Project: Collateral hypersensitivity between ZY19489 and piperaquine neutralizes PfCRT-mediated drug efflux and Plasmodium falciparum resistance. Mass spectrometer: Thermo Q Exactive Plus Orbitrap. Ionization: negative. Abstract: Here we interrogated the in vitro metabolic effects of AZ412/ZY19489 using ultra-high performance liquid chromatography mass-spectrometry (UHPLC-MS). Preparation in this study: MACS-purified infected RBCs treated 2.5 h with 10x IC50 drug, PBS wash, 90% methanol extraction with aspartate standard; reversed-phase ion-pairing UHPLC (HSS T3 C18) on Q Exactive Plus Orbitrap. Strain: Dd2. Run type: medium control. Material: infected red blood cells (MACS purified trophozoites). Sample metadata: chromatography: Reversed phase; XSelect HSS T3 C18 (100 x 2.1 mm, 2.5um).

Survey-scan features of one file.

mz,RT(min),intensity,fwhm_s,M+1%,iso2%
194.030,13.34,1.2e5,95,-,-
159.103,13.37,6.5e5,5,-,-
218.103,13.37,9.5e4,3,-,-
157.051,13.37,7.1e4,47,-,-
258.207,13.38,1.1e5,26,15,-
147.066,13.43,1.1e5,20,-,-
154.015,13.44,5.5e5,5,6,-
202.109,13.45,1.2e5,24,-,-
174.957,13.49,5.8e5,22,-,-
172.098,13.50,6.5e5,13,-,-
159.103,13.50,6.2e5,6,-,-
191.093,13.50,5.8e5,6,-,-
228.197,13.50,3.3e5,29,-,-
147.030,13.50,2.7e5,16,6,-
199.109,13.50,2.1e5,8,9,-
345.121,13.50,1.0e5,6,18,-
206.046,13.50,8.6e4,6,-,-
133.014,13.51,4.8e5,3,-,-
112.041,13.51,2.6e5,12,5,-
218.065,13.51,1.8e5,14,-,-
217.069,13.51,8.4e4,14,-,-
300.099,13.53,2.1e5,6,16,-
247.025,13.57,1.7e5,7,-,-
246.028,13.57,1.3e5,7,-,-
159.011,13.58,6.9e4,8,-,-
115.004,13.59,7.8e4,10,-,-
303.229,13.59,7.3e4,23,-,-
117.056,13.60,3.4e5,23,6,-
171.066,13.63,3.0e5,12,11,-
145.087,13.66,5.6e5,23,8,-
154.087,13.66,3.3e5,27,-,-
218.103,13.66,1.0e5,26,-,-
239.034,13.66,6.8e4,74,-,-
226.099,13.67,1.2e5,5,-,-
270.089,13.67,1.2e5,6,16,25
195.027,13.67,1.1e5,108,-,-
160.025,13.69,4.1e5,7,5,-
174.114,13.70,7.5e4,123,-,-
221.023,13.71,1.0e5,88,-,-
174.041,13.71,7.4e4,8,-,-
131.035,13.72,4.8e5,8,7,-
240.124,13.73,8.4e4,32,-,-
150.056,13.73,7.0e4,85,-,-
219.030,13.73,6.5e4,83,-,-
242.213,13.74,8.0e4,23,-,-
220.027,13.75,1.3e5,83,-,-
112.986,13.78,2.9e5,12,-,-
188.093,13.78,1.6e5,10,-,-
153.056,13.82,8.7e4,27,-,-
230.176,13.84,3.1e5,223,-,-
219.124,13.84,7.6e4,51,-,-
218.103,13.85,8.7e4,16,-,-
197.082,13.86,8.7e4,6,-,-
254.104,13.88,8.1e4,8,-,-
305.103,13.88,7.4e4,10,-,-
219.085,13.88,6.7e4,14,-,-
217.089,13.89,6.7e4,13,-,-
173.036,13.91,6.9e4,6,-,-
207.015,13.92,2.2e5,5,10,-
161.082,13.94,6.6e5,12,8,-
130.051,13.94,3.4e5,13,6,-
209.030,13.95,2.6e5,9,9,-
207.015,13.95,2.6e5,6,8,-
142.087,13.95,9.8e4,128,-,-
169.992,13.96,9.1e4,6,-,-
262.038,13.96,7.7e4,51,-,-
179.020,13.97,4.6e5,6,6,-
218.031,13.97,1.2e5,54,-,-
131.014,13.97,7.3e4,111,-,-
158.082,13.98,1.7e5,17,-,-
238.038,13.98,8.0e4,81,-,-
293.030,13.98,8.0e4,6,-,-
219.028,13.99,1.0e5,51,-,-
232.155,14.00,4.0e5,29,12,-
222.114,14.00,8.4e4,10,-,-
386.034,14.01,2.5e5,6,11,10
174.085,14.05,7.5e4,17,-,-
286.166,14.06,1.2e5,41,17,-
242.176,14.06,9.9e4,17,-,-
401.339,14.06,7.5e4,9,27,-
394.885,14.08,8.1e4,5,-,-
341.245,14.08,6.6e4,23,-,-
200.953,14.09,5.7e5,3,-,-
272.187,14.09,1.5e5,445,-,-
186.077,14.09,1.2e5,9,-,-
344.245,14.09,1.1e5,265,-,-
191.020,14.10,1.5e5,6,-,-
162.041,14.10,1.1e5,7,-,-
163.025,14.10,1.1e5,15,-,-
199.007,14.10,8.8e4,6,-,-
570.849,14.10,6.7e4,5,-,-
256.960,14.11,2.4e5,9,-,-
115.051,14.11,2.0e5,5,-,-
255.124,14.11,8.2e4,5,-,-
167.002,14.11,7.0e4,5,-,-
248.951,14.11,6.5e4,3,-,-
179.013,14.11,5.1e5,5,-,-
214.969,14.11,3.2e5,3,-,-
173.036,14.11,1.6e5,5,-,-
238.998,14.11,1.1e5,5,-,-
